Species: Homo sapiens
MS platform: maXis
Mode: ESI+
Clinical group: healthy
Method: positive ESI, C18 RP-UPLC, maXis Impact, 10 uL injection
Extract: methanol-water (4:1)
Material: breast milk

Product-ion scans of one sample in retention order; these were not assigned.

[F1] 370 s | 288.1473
dominant [> 50 %]: 247.1217 265.1321. major [20–50 %]: 211.1002 229.1094. minor [5–20 %]: 104.0530 150.9647 151.0228 211.0581 230.1177 248.1240 261.1583 266.1367 283.1405. trace [≤ 5 %]: 119.0443 167.1087 214.0159 244.0614 255.8235.

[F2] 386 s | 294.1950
dominant [> 50 %]: 275.1528. major [20–50 %]: 149.0110 167.0235 223.0505 239.1302 257.1446. minor [5–20 %]: 95.0827 130.9990 153.0056 168.0262 185.0373 211.0996 255.1275 276.1544 279.1444. trace [≤ 5 %]: 172.0882 251.0660 257.2107.

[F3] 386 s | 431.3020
dominant [> 50 %]: 223.0484 275.1539 331.1791 349.1888. major [20–50 %]: 131.0021 149.0095 167.0222 203.1113 257.1420 293.1649 294.1942. minor [5–20 %]: 109.1024 112.0291 183.1723 239.1320 257.2112 276.1533 294.1639.

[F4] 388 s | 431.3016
dominant [> 50 %]: 167.0214 223.0478 275.1511 349.1893. major [20–50 %]: 131.0002 149.0099 203.1103 257.1427 293.1621 294.1943 331.1785. minor [5–20 %]: 109.0989 183.1738 185.0344 239.1301 276.1546 313.1686 350.1940.

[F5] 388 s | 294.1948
dominant [> 50 %]: 167.0214 275.1514. major [20–50 %]: 130.9986 149.0118 239.1301 257.1428. minor [5–20 %]: 95.0846 112.9891 123.0274 169.0208 171.0870 190.9718 201.1891 223.0490 257.1777 258.1451 276.1573 279.1418.

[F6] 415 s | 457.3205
dominant [> 50 %]: 275.1527. major [20–50 %]: 257.1422 293.1633. minor [5–20 %]: 239.1310 276.1559 294.1671 311.1743. trace [≤ 5 %]: 258.1469 277.1848 295.1633.

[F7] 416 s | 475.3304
dominant [> 50 %]: 275.1526. major [20–50 %]: 257.1416 293.1633. minor [5–20 %]: 239.1310 276.1572. trace [≤ 5 %]: 294.1669 311.1740 457.3179.

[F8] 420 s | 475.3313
dominant [> 50 %]: 275.1530. major [20–50 %]: 257.1419 293.1623. minor [5–20 %]: 239.1323 258.1470 276.1577 294.1678 311.1753. trace [≤ 5 %]: 439.3074 457.3205.

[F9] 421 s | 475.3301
dominant [> 50 %]: 275.1536 293.1636. minor [5–20 %]: 239.1323 257.1421 276.1577 294.1674. trace [≤ 5 %]: 258.1470 311.1761.

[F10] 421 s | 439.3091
dominant [> 50 %]: 275.1531 293.1637. major [20–50 %]: 257.1414. minor [5–20 %]: 239.1317 276.1571 294.1641 311.1723. trace [≤ 5 %]: 103.0771 201.1855 227.2055 233.1036 258.1409 275.3264 277.1618 316.1783 353.1940 437.2052 437.2513.

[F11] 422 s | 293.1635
dominant [> 50 %]: 275.1523. major [20–50 %]: 257.1403 293.1630. minor [5–20 %]: 239.1303 276.1568. trace [≤ 5 %]: 151.0331 179.0693 205.0733 214.9041 215.0911 228.1380 230.1554 240.1301 251.1224 258.1459 259.2601 275.3232 277.1932.

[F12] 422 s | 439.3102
dominant [> 50 %]: 275.1525. major [20–50 %]: 257.1417 293.1629. minor [5–20 %]: 239.1315 276.1537 311.1713. trace [≤ 5 %]: 201.1816 240.1354 258.1546 275.2704 289.1348 294.1653 316.1775.

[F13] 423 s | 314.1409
dominant [> 50 %]: 275.1528 293.1625. major [20–50 %]: 149.0603. minor [5–20 %]: 105.0346 106.0391 239.1323 253.0862 257.1421 258.1452 261.2263 269.0783 271.0982 276.1539 279.1405 291.1240 292.1232 294.1653 309.1391.

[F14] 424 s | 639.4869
dominant [> 50 %]: 275.1519 293.1633. major [20–50 %]: 457.3168. minor [5–20 %]: 257.1439 265.2520 276.1553 277.1565 294.1688 311.1773 341.2075 342.2094. trace [≤ 5 %]: 232.9102 240.1329 295.1591 362.1562 372.0308 375.1142 415.0708.

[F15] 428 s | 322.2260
dominant [> 50 %]: 167.0217 303.1854. major [20–50 %]: 131.0026 223.0486 267.1624. minor [5–20 %]: 90.0153 112.0281 112.9893 121.0361 149.0114 150.0144 151.1492 171.0067 268.1683 275.1520 285.1725 304.1896 307.1765.

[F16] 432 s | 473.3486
dominant [> 50 %]: 223.0490 303.1836 377.2201. major [20–50 %]: 131.0001 167.0230 217.1266 322.2276 322.7251 359.2080. minor [5–20 %]: 112.0275 149.0135 224.0513 267.1616 285.1764 285.2454 304.1844 321.1952 360.2132.

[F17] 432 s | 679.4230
dominant [> 50 %]: 303.1839. major [20–50 %]: 285.1742 321.1957 341.1994 359.2106 569.4062. minor [5–20 %]: 267.1641 304.1848 360.2133 375.2445 377.2187 395.1885 551.3986 570.4049 587.4143 643.4433. trace [≤ 5 %]: 184.0731 285.2361.

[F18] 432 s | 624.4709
dominant [> 50 %]: 325.2346 622.0285. major [20–50 %]: 322.2256. minor [5–20 %]: 217.1261 223.0480 303.1842 322.7279 326.2376 359.2109 377.2211 540.0045. trace [≤ 5 %]: 112.0273 226.1328 285.2417 323.2297 331.2315 477.9886 558.0155.

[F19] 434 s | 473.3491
dominant [> 50 %]: 217.1267 223.0484 303.1844 377.2195. major [20–50 %]: 167.0218 285.1752 322.2270 359.2104. minor [5–20 %]: 112.0275 131.0015 149.0113 226.1345 267.1691 285.2419 304.1899 321.1979 322.7281 360.2142.

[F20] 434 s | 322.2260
dominant [> 50 %]: 303.1846. major [20–50 %]: 131.0018 167.0220 267.1651 285.1737. minor [5–20 %]: 89.0609 109.1013 149.0113 211.2084 223.0495 225.0470 268.1674 283.1589 285.2424 286.1726 289.1616 304.1869. trace [≤ 5 %]: 193.1971.

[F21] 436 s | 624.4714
dominant [> 50 %]: 622.0290. major [20–50 %]: 325.2347. minor [5–20 %]: 477.9880 540.0057. trace [≤ 5 %]: 322.2262 322.7300 331.9564 393.9738 415.9702 455.9890 475.9919 541.0045 558.0158.

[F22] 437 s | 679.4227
dominant [> 50 %]: 303.1830. major [20–50 %]: 285.1742 321.1960 341.2030 359.2102 569.4086. minor [5–20 %]: 267.1668 268.1636 304.1893 339.2135 342.1995 360.2150 361.2165 375.2521 377.2261 570.4207 587.4160. trace [≤ 5 %]: 395.1859.

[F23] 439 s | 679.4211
dominant [> 50 %]: 303.1838 359.2108. major [20–50 %]: 285.1735 341.1971 375.2513 569.4104. minor [5–20 %]: 184.0749 267.1649 304.1895 321.1950 360.2115 365.1471 377.2199 379.1804 395.1850 551.3901 570.4122 587.4195.

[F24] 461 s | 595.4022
dominant [> 50 %]: 317.1794 335.1891. major [20–50 %]: 336.1928. minor [5–20 %]: 318.1818. trace [≤ 5 %]: 301.1982 319.1794 337.1898.

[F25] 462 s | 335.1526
dominant [> 50 %]: 317.1797. major [20–50 %]: 140.9823 161.0096 170.9956 174.9914 189.0076 318.1841 333.1522. minor [5–20 %]: 142.9971 146.9922 157.0141 165.0103 166.9988 176.9822 186.9931 190.0103 201.0231 245.1135.

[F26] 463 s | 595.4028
dominant [> 50 %]: 317.1793 335.1899. major [20–50 %]: 336.1925. minor [5–20 %]: 318.1821 337.1907. trace [≤ 5 %]: 191.0226 301.2006 319.1550 339.1641 353.1993.

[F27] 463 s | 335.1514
dominant [> 50 %]: 317.1779. major [20–50 %]: 122.9739 132.9945 140.9820 149.0110 155.0010 171.0038 174.9890 179.0179 189.0058 333.1559. minor [5–20 %]: 156.9781 157.0166 179.9773 185.0076 191.0167 211.0296 315.1624.

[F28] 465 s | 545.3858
dominant [> 50 %]: 317.1784 335.1884. major [20–50 %]: 336.1917. minor [5–20 %]: 318.1811 337.1958. trace [≤ 5 %]: 97.0686 267.0968 301.1983 319.1771 335.2619 342.1447 353.1986.

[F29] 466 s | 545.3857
dominant [> 50 %]: 317.1785 335.1898. minor [5–20 %]: 318.1815 336.1920 337.1969.

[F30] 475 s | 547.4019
dominant [> 50 %]: 545.4012. major [20–50 %]: 311.1902 329.1988. minor [5–20 %]: 149.0126 169.0360 223.0539 231.1431 237.0282 293.1812 312.1889 348.2122 350.7573 437.0164. trace [≤ 5 %]: 190.9963 233.0320 273.1604 329.1453 375.1805.

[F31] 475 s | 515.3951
dominant [> 50 %]: 223.0485 231.1421 313.2049 331.2155 350.2583 387.2409. major [20–50 %]: 112.0279 167.0211 350.7578 405.2505. minor [5–20 %]: 131.0040 149.0110 239.2388 295.1943 313.2725 314.2095 332.2192 349.2273.

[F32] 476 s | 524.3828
dominant [> 50 %]: 405.2145. major [20–50 %]: 166.9802 191.0026 241.0255 313.2731 314.2793 346.1931 347.1865 387.2050 402.2144 403.2166 406.2157 407.2126. minor [5–20 %]: 181.0518 195.0719 223.0116 239.2381 311.1691.

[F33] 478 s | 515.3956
dominant [> 50 %]: 223.0489 231.1432 331.2157 350.2571 387.2419. major [20–50 %]: 149.0127 167.0220 295.1961 313.2069 350.7562 405.2557. minor [5–20 %]: 112.0269 313.2746 332.2231 349.2237 351.2622 388.2496 406.2565.

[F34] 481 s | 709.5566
dominant [> 50 %]: 353.2680 379.2787. major [20–50 %]: 354.2723. minor [5–20 %]: 184.0722 343.1999 361.2038 380.2821. trace [≤ 5 %]: 176.9725 204.9972 313.2696 344.1978 355.2714 362.2105 365.1084 381.2869 397.3135 418.8334 707.4601.

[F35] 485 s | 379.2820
dominant [> 50 %]: 379.2816. minor [5–20 %]: 157.0092 159.0131 167.0210 177.0221 186.9827 189.0058 336.1755 337.2086. trace [≤ 5 %]: 131.0027 141.0038 168.9935 171.9988 174.9876 225.0377 239.0550 251.0445 358.2238.

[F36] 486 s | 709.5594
dominant [> 50 %]: 379.2821. major [20–50 %]: 353.2670 380.2865. minor [5–20 %]: 354.2702. trace [≤ 5 %]: 184.0733 337.1642 381.2863.

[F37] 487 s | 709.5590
dominant [> 50 %]: 379.2823. major [20–50 %]: 353.2687. minor [5–20 %]: 380.2855. trace [≤ 5 %]: 184.0735 354.2695.

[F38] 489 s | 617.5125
dominant [> 50 %]: 337.1670 617.5132. major [20–50 %]: 335.1657 540.0054. minor [5–20 %]: 189.0043 223.0966 225.0424 239.0559 255.0733 333.1524 334.1655 336.1697 338.1669 339.1601 353.1854 393.9716 415.9798 558.0062.

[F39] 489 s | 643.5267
dominant [> 50 %]: 643.5240. minor [5–20 %]: 337.1067 339.2246. trace [≤ 5 %]: 167.0215 179.1319 203.0265 213.0337 223.1567 247.0100 257.0700 268.0824 283.0663 337.2282 450.3418 501.8125 584.2971 610.4057 640.4365.

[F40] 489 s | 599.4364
dominant [> 50 %]: 337.2056. major [20–50 %]: 319.1931 355.2172. minor [5–20 %]: 338.2084 339.2141. trace [≤ 5 %]: 320.1963 321.2296 356.2200.

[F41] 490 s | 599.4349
dominant [> 50 %]: 337.2058. major [20–50 %]: 319.1952 338.2087 355.2149. minor [5–20 %]: 320.1964 356.2191. trace [≤ 5 %]: 339.2120 341.1924.

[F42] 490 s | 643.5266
dominant [> 50 %]: 643.5297. trace [≤ 5 %]: 97.0997 117.0910 121.1039 171.0131 185.0324 187.0026 209.0181 241.1090 248.1704 261.1451 299.1622 316.9950 321.2368 339.2209 361.1476 497.0061 627.6534.

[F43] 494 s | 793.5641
dominant [> 50 %]: 793.5632. minor [5–20 %]: 184.0699 605.5472. trace [≤ 5 %]: 124.9967 185.0769 248.2157 251.1304 267.2635 303.0824 379.2794 415.2628 550.2812 573.3709 604.5485 605.4662 605.8721 606.5457 620.4154.

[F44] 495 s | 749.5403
dominant [> 50 %]: 749.5364. minor [5–20 %]: 184.0714. trace [≤ 5 %]: 228.0347 235.1259 240.9328 246.1916 247.2051 273.0645 274.0874 364.2205 372.2539 412.8623 491.3636 549.4868 580.9913 606.5459 651.4608 659.5030.

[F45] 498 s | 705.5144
dominant [> 50 %]: 705.5142. major [20–50 %]: 184.0729. trace [≤ 5 %]: 99.9850 135.1040 191.0766 216.1264 282.9969 332.1263 351.2456 365.1254 415.0193 499.2785 520.2550 554.9787 598.8271 623.0160 643.5383 703.3044.

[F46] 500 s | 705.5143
dominant [> 50 %]: 705.5134. minor [5–20 %]: 184.0731. trace [≤ 5 %]: 125.0002 185.0741 186.0804 213.0404 216.1290 248.2198 269.1015 278.9948 337.1989 339.2843 342.8723 380.2783 406.1808 445.1582 476.3121 540.2615.

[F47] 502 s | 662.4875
dominant [> 50 %]: 662.4935. trace [≤ 5 %]: 133.0831 170.2035 184.9458 210.1166 214.1476 230.8829 248.2151 261.2434 299.0079 302.1569 331.2236 345.1114 356.1765 406.2376 439.3761 496.9891 588.7885.

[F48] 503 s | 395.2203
dominant [> 50 %]: 174.9878 189.0050. major [20–50 %]: 116.9851 130.9984 148.9598 170.9946 176.9842 177.0048 185.0114 191.0226 199.0234. minor [5–20 %]: 156.9774 158.9952 173.0088 181.0488 190.9988 195.0686 203.0229.

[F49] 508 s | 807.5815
dominant [> 50 %]: 807.5803. minor [5–20 %]: 184.0718 207.9975. trace [≤ 5 %]: 81.0667 86.0985 137.1310 146.9861 184.0443 328.7796 389.2346 497.0890 501.1267 522.6218 603.5334 617.5240 626.5778 701.3452 723.4947.

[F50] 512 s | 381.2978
dominant [> 50 %]: 185.0109 189.0045. major [20–50 %]: 153.0184 157.0165 167.0370 170.9946 174.9891 181.0514 187.0048 191.0001 199.0268 203.0209. minor [5–20 %]: 130.9995 143.0001 145.0150 161.0084 165.0172 176.9863.

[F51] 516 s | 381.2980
dominant [> 50 %]: 185.0103 189.0052 381.2986. major [20–50 %]: 132.9963 157.0145 161.0090 167.0353 170.9949 174.9920 176.9862 181.0515 190.0106 190.9998 203.0201. minor [5–20 %]: 153.0200 158.9939 171.0294 199.0251.

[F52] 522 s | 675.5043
dominant [> 50 %]: 675.5049. minor [5–20 %]: 184.0698. trace [≤ 5 %]: 209.0464 318.8230 341.2322 343.1954 362.8669 365.1347 378.2754 489.6604 519.0035 545.6257 618.5327 632.3945 672.0795 673.4569.

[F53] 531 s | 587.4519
dominant [> 50 %]: 587.4527. minor [5–20 %]: 558.0300. trace [≤ 5 %]: 174.9873 177.1119 181.0251 184.0578 205.0165 262.1208 307.9708 311.0420 329.9513 431.7946 449.3650 490.6917 540.2025.

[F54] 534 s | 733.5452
dominant [> 50 %]: 184.0743 733.5451. minor [5–20 %]: 264.2690. trace [≤ 5 %]: 104.1050 185.0753 187.0079 223.0406 254.0611 258.2466 275.9534 313.2764 351.1993 415.7909 420.8130 441.1815 557.4084 591.4927 618.5258.

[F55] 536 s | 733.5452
dominant [> 50 %]: 184.0724 733.5485. trace [≤ 5 %]: 80.9488 110.1105 173.1152 245.0717 284.8185 313.2752 339.1843 436.8128 467.8249 504.3550 592.5193 617.5093 730.4744.

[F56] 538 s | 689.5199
dominant [> 50 %]: 689.5201. minor [5–20 %]: 184.0770. trace [≤ 5 %]: 98.1050 118.9828 135.1227 183.9441 185.0128 193.1544 260.0235 303.8867 305.1591 339.2959 371.2524 384.8120 563.3696 661.4930 679.4484 680.4595.

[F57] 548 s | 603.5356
dominant [> 50 %]: 601.4697. minor [5–20 %]: 110.1062 122.1092 135.1151 229.0031 266.2825 365.1090 603.5322. trace [≤ 5 %]: 119.9708 147.1181 246.9970 306.1452 335.3786 337.1015 560.0176 601.5442 601.6187.

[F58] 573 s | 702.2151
dominant [> 50 %]: 184.0738 299.0630 355.0691 359.0314. major [20–50 %]: 223.0626 225.0430 371.0995 429.0922. minor [5–20 %]: 268.9842 285.0105 286.0034 297.0853 300.0562 303.0198 356.0717 357.0714 361.0325 373.0874.

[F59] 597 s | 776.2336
dominant [> 50 %]: 299.0617 355.0703. major [20–50 %]: 223.0633 285.0087 341.0203 356.0754 359.0294 371.1023 372.0997 429.0854. minor [5–20 %]: 167.0546 300.0692 301.0637 303.0234 357.0686 360.0255 373.0864 430.0894.

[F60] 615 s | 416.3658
dominant [> 50 %]: 151.0753. major [20–50 %]: 191.1066 416.3670. minor [5–20 %]: 150.0675 152.0804 177.0924. trace [≤ 5 %]: 107.0535 122.0710 136.0831 149.0952 163.0814 163.1127 164.0842 173.0948 176.0825 192.1117 206.1244.

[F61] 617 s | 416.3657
dominant [> 50 %]: 151.0753. major [20–50 %]: 150.0664 191.1064 416.3659. minor [5–20 %]: 152.0807 177.0863 205.1243. trace [≤ 5 %]: 122.0720 123.0787 135.0810 145.1001 159.0848 163.0758 164.0846 190.0962 192.1095.

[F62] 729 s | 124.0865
dominant [> 50 %]: 124.0852. minor [5–20 %]: 94.0709 107.0573 108.0661 110.0807. trace [≤ 5 %]: 82.0627 83.0554 83.0748 96.0784 120.0786 122.0841.

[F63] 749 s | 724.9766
dominant [> 50 %]: 701.9598. major [20–50 %]: 683.9604 703.9629. minor [5–20 %]: 169.9500 542.0122 579.9188 582.0103 602.0320 615.2490 622.0340 663.9329 678.9602 681.9481 685.9475 702.9568 711.1728 711.9655 713.9547.
